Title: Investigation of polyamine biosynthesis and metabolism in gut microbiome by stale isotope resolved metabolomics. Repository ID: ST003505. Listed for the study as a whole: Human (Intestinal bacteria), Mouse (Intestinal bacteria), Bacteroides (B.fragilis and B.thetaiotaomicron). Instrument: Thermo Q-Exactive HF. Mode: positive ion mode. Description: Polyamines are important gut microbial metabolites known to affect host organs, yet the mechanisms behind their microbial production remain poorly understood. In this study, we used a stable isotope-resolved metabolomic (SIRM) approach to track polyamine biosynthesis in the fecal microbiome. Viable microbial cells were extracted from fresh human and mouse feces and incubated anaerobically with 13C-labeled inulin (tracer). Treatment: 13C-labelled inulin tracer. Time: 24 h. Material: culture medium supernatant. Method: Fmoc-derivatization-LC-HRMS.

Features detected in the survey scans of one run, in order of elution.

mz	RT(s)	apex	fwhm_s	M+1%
136.0214	174	1.9e6	5	-
101.0964	174	1.6e6	5	-
81.0704	174	2.4e6	5	-
108.0527	174	1.1e6	128	-
128.9508	174	1.0e6	11	-
185.1282	175	1.0e6	8	10
130.0498	175	6.2e5	9	-
91.0394	175	1.9e6	5	-
135.1167	175	1.4e6	2	-
130.0498	176	1.2e6	1	-
79.0548	176	2.0e6	3	-
139.1116	177	1.5e6	8	-
128.9508	177	9.9e5	8	-
136.0214	177	1.8e6	8	-
227.1386	177	8.0e5	8	-
235.1073	178	3.1e6	7	16
130.9663	178	5.2e5	17	-
102.0133	179	5.2e5	135	-
91.0394	179	1.9e6	3	-
101.0964	179	1.6e6	1	-
102.0916	179	1.3e6	23	-
130.1226	179	5.5e5	4	-
184.0578	180	9.5e5	4	-
101.0964	180	1.6e6	2	-
88.0398	180	9.4e5	7	-
197.1378	180	6.1e5	10	-
298.1336	180	5.2e5	9	17
239.0788	180	6.5e5	7	-
197.1188	180	6.5e5	8	-
241.0855	181	5.3e5	7	-
162.0759	181	2.9e6	8	10
205.0968	182	2.1e6	8	-
184.0578	182	1.4e6	4	-
197.1357	182	5.1e5	5	-
81.0704	182	2.5e6	4	-
91.0394	183	2.0e6	5	-
298.1158	183	1.9e6	8	-
101.0964	183	1.8e6	14	-
121.0648	183	1.3e6	8	12
80.0500	183	1.2e6	12	-
